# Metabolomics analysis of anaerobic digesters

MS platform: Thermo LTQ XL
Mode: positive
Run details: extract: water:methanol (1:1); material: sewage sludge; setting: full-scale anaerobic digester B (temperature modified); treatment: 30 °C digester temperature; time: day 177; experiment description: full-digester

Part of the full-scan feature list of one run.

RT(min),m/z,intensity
17.17,77.071,2.3e4
17.17,146.093,2.0e4
17.17,109.076,1.5e4
17.17,158.981,8.2e3
17.18,118.086,1.9e4
17.18,207.159,1.2e4
17.18,503.376,1.1e4
17.18,420.279,7.7e3
17.20,104.107,1.3e4
17.20,240.015,9.3e3
17.20,301.983,8.9e3
17.22,158.996,2.4e5
17.22,124.095,1.3e4
17.24,172.907,7.9e3
17.25,256.947,8.8e3
17.25,251.185,8.0e3
17.25,233.078,8.0e3
17.27,165.109,1.7e5
17.27,158.012,1.5e5
17.27,242.284,5.6e4
17.28,199.001,8.0e3
17.28,267.172,7.6e3
17.30,146.980,1.7e4
17.30,165.116,1.1e4
17.30,268.102,1.0e4
17.31,60.057,1.3e4
17.33,65.019,8.0e3
17.34,217.104,1.3e4
17.34,277.478,1.1e4
17.36,168.123,9.5e3
17.36,262.981,8.8e3
17.36,307.488,8.6e3
17.36,330.336,8.3e3
17.36,194.611,7.9e3
17.37,158.996,3.3e5
17.37,98.975,2.2e4
17.37,104.992,1.7e4
17.37,242.087,1.2e4
17.37,325.069,1.2e4
17.37,261.130,9.7e3
17.37,201.020,8.8e3
17.39,105.042,1.5e4
17.39,153.090,1.3e4
17.39,302.305,1.0e4
17.40,200.027,2.7e4
17.40,200.019,2.5e4
17.40,286.107,1.1e4
17.40,411.322,7.6e3
17.42,114.893,1.2e4
17.42,183.061,1.0e4
17.42,286.120,9.4e3
17.43,139.991,9.1e3
17.43,181.979,7.8e3
17.45,158.986,1.5e4
17.45,191.022,7.8e3
17.46,268.097,1.8e4
17.46,104.992,1.6e4
17.48,64.015,4.0e5
17.48,287.117,7.2e4
17.48,459.351,1.1e4
17.49,98.975,1.4e4
17.49,223.005,9.9e3
17.52,104.107,1.5e4
17.52,480.280,1.4e4
17.52,150.094,9.3e3
17.54,64.015,3.1e5
17.55,96.921,1.6e4
17.57,164.140,1.3e4
17.57,98.964,7.7e3
17.58,159.999,1.0e4
17.58,155.154,9.3e3
17.60,144.982,3.5e4
17.60,163.968,2.4e4
17.60,114.091,1.6e4
17.60,164.080,1.2e4
17.61,267.172,1.0e4
17.61,60.057,9.6e3
17.63,192.141,4.6e4
17.63,98.975,2.3e4
17.63,200.018,1.9e4
17.63,330.336,9.6e3
17.64,77.071,2.5e4
17.64,197.955,1.1e4
17.64,256.951,1.1e4
17.64,143.994,8.0e3
17.66,167.964,8.2e3
17.67,64.015,4.4e5
17.67,130.159,7.5e4
17.67,246.206,1.8e4
17.67,146.094,1.6e4
17.67,325.072,1.4e4
17.67,568.331,1.3e4
17.69,140.002,4.2e5
17.69,287.116,7.3e4
17.69,112.896,2.1e4
17.69,146.099,1.1e4
17.70,104.107,1.2e4
17.72,117.113,2.2e4
17.72,326.067,1.5e4
17.72,184.045,1.3e4
